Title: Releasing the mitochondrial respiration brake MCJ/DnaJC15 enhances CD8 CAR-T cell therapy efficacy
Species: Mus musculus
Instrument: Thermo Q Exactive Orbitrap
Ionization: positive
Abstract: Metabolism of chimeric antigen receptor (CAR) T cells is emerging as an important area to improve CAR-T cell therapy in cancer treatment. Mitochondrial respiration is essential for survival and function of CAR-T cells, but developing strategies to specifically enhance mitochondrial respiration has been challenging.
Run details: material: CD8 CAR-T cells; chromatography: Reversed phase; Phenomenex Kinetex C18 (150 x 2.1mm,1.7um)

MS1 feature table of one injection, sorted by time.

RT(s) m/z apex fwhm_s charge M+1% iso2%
108 160.043 7.0e4 1 - - -
108 259.115 6.9e4 3 - - -
108 91.006 6.8e4 20 - - -
108 547.333 6.7e4 2 - - -
108 284.170 5.9e4 2 - - -
108 129.055 5.1e4 2 - - -
108 173.081 4.1e4 4 - - -
109 911.471 2.3e5 2 - - -
109 790.009 1.8e5 2 - - -
109 846.653 1.7e5 2 1 80 -
109 911.701 1.6e5 2 - - -
109 241.204 1.5e5 2 - - -
109 790.076 1.5e5 3 - - -
109 99.014 1.3e5 8 - - -
109 846.223 1.1e5 4 - - -
109 847.724 9.7e4 3 - - -
109 912.932 7.7e4 2 - - -
109 652.412 7.1e4 2 - - -
109 258.116 6.0e4 1 - - -
109 182.962 5.9e4 12 - - -
109 778.011 5.9e4 2 - - -
109 911.394 2.8e5 2 - - -
109 846.365 2.3e5 2 - - -
109 911.317 2.1e5 2 - - -
109 846.438 2.1e5 2 1 58 -
109 911.548 2.1e5 2 1 33 -
109 912.623 1.6e5 1 - - -
109 912.779 1.5e5 2 - - -
109 459.257 1.4e5 2 - - -
109 911.780 1.1e5 1 - - -
109 789.876 1.1e5 2 3 154 -
109 790.143 1.1e5 2 - - -
109 930.150 9.8e4 2 - - -
109 379.249 9.2e4 1 - - -
109 401.262 9.0e4 1 - - -
109 260.186 8.8e4 2 - - -
109 791.209 8.6e4 2 - - -
109 423.275 6.8e4 2 - - -
109 285.094 6.4e4 2 - - -
109 253.105 5.2e4 7 - - -
109 193.143 7.2e5 2 1 9 -
109 195.993 2.7e5 11 - - -
109 238.201 2.3e5 2 - - -
109 846.295 2.1e5 2 1 32 -
109 790.276 2.1e5 1 1 26 -
109 846.509 1.9e5 2 - - -
109 223.094 1.7e5 3 - - -
109 911.239 1.7e5 2 - - -
109 911.625 1.7e5 3 - - -
109 912.700 1.5e5 2 - - -
109 257.099 1.3e5 2 - - -
109 171.138 1.3e5 2 - - -
109 117.091 1.3e5 2 - - -
109 797.416 1.2e5 3 - - -
109 180.099 1.2e5 2 - - -
109 158.118 9.3e4 2 - - -
109 714.475 6.2e4 3 - - -
109 189.149 6.0e4 2 - - -
109 120.025 5.9e4 2 - - -
109 155.070 5.6e4 29 - - -
109 467.301 5.1e4 2 - - -
109 437.275 4.4e4 3 - - -
109 453.344 4.1e4 2 - - -
109 188.128 9.7e5 2 - - -
109 213.110 6.5e5 2 1 8 -
109 183.102 2.4e5 3 - - -
109 112.519 2.3e5 9 - - -
109 846.580 1.8e5 2 1 61 -
109 149.023 1.6e5 2 - - -
109 90.008 1.5e5 3 - - -
109 153.091 1.3e5 8 - - -
109 191.128 1.2e5 2 - - -
109 272.132 1.2e5 2 - - -
109 229.105 1.1e5 5 - - -
109 227.089 1.1e5 2 - - -
109 290.142 1.1e5 1 - - -
109 515.170 1.1e5 2 - - -
109 740.696 9.8e4 2 - - -
109 187.096 9.3e4 4 - - -
109 846.796 8.6e4 2 - - -
109 791.074 8.5e4 3 - - -
109 141.091 8.5e4 17 - - -
109 911.858 7.3e4 2 - - -
109 445.288 7.1e4 2 - - -
109 277.096 6.6e4 1 - - -
109 149.988 5.8e4 9 - - -
109 152.107 5.7e4 2 - - -
109 185.081 4.9e4 10 - - -
109 135.081 4.1e4 2 - - -
110 363.238 3.3e5 3 - - -
110 180.065 2.3e5 1 - - -
110 258.131 1.3e5 2 - - -
110 174.957 1.2e5 8 - - -
110 239.125 1.0e5 3 - - -
110 159.084 7.9e4 4 - - -
110 309.131 6.4e4 2 - - -
110 281.136 5.4e4 4 - - -
110 253.141 5.4e4 5 - - -
110 489.314 5.2e4 2 - - -
110 236.149 4.8e4 2 - - -
110 259.152 1.1e6 2 1 11 -
110 237.170 8.0e5 2 1 11 12
110 94.045 7.7e5 13 - - -
110 182.190 3.5e5 2 1 14 -
110 117.960 2.9e5 9 - - -
110 102.536 1.7e5 11 - - -
110 119.014 1.5e5 10 - - -
110 269.172 1.0e5 2 - - -
110 116.524 1.0e5 6 - - -
110 211.169 9.4e4 2 - - -
110 178.991 9.4e4 15 - - -
110 282.227 6.9e4 2 - - -
110 125.060 5.6e4 5 - - -
110 113.096 4.9e4 5 - - -
110 218.211 1.4e5 2 - - -
110 126.972 1.1e5 11 - - -
110 171.099 1.1e5 2 - - -
110 267.120 8.7e4 5 - - -
110 273.131 6.7e4 3 - - -
110 176.952 5.3e4 5 - - -
110 281.196 5.2e4 2 - - -
110 69.994 4.9e4 8 - - -
110 211.097 4.8e4 2 - - -
110 297.131 4.4e4 3 - - -
110 151.075 4.0e4 9 - - -
110 213.142 3.0e5 3 - - -
110 89.008 1.5e5 19 - - -
110 345.227 1.4e5 3 - - -
110 295.115 8.4e4 2 - - -
110 123.040 7.7e4 11 - - -
110 94.546 7.0e4 9 - - -
110 351.225 6.7e4 2 - - -
110 281.175 6.5e4 2 - - -
110 482.142 4.8e4 2 - - -
110 174.953 4.5e4 7 - - -
110 327.216 4.1e4 2 - - -
111 194.081 1.2e6 2 1 11 -
111 100.014 1.1e5 15 - - -
111 101.509 1.1e5 12 - - -
111 341.243 9.3e4 3 - - -
111 95.044 8.4e4 10 - - -
111 364.241 6.8e4 3 - - -
111 318.300 5.1e4 2 - - -
111 255.120 4.4e4 5 - - -
111 209.117 3.9e4 2 - - -
111 227.128 2.4e5 3 - - -
111 385.220 1.8e5 4 1 15 -
111 249.110 1.7e5 1 - - -
111 99.014 1.2e5 1 - - -
111 341.157 6.3e4 5 - - -
111 304.158 6.1e4 2 - - -
111 283.115 5.7e4 4 - - -
111 139.018 5.3e4 8 - - -
111 209.078 5.2e4 5 - - -
111 291.196 4.9e4 2 - - -
111 245.136 9.4e5 2 1 10 -
111 223.154 6.7e5 2 1 10 -
111 268.212 3.4e5 2 - - -
111 331.205 2.3e5 2 1 23 -
111 90.008 1.9e5 12 - - -
111 257.168 1.4e5 4 - - -
111 119.528 1.1e5 12 - - -
111 184.133 1.0e5 3 - - -
111 103.076 8.2e4 2 - - -
111 108.518 5.8e4 11 - - -
111 147.102 5.8e4 2 - - -
111 149.978 5.4e4 2 - - -
111 140.041 4.9e4 3 - - -
111 224.988 4.8e4 8 - - -
111 127.075 4.8e4 10 - - -
111 120.526 4.5e4 10 - - -
111 200.521 6.9e5 3 3 35 -
111 300.278 6.5e5 4 2 39 -
111 289.162 1.9e5 2 - - -
111 244.215 1.6e5 3 2 25 -
111 140.996 1.1e5 13 - - -
111 202.144 8.2e4 3 - - -
111 293.084 7.9e4 2 - - -
111 163.001 6.2e4 9 - - -
111 313.162 5.6e4 3 - - -
111 321.131 4.8e4 3 - - -
111 214.531 4.7e4 3 - - -
111 247.154 4.7e4 3 - - -
111 113.519 4.6e4 9 - - -
111 130.905 3.9e4 1 - - -
112 284.207 7.9e5 2 1 10 -
112 91.505 5.9e5 14 - - -
112 425.215 5.0e5 47 1 23 -
112 169.086 3.7e5 4 - - -
112 158.986 3.4e5 9 - - -
112 267.180 1.1e5 2 - - -
112 264.121 7.2e4 13 - - -
112 120.025 6.1e4 2 - - -
112 133.975 5.8e4 11 - - -
112 119.957 5.2e4 7 - - -
112 163.146 4.9e4 3 - - -
112 309.127 1.2e6 2 1 17 4
112 184.986 1.0e6 12 1 5 40
112 172.133 9.9e5 2 1 9 -
112 194.115 7.9e5 2 1 10 -
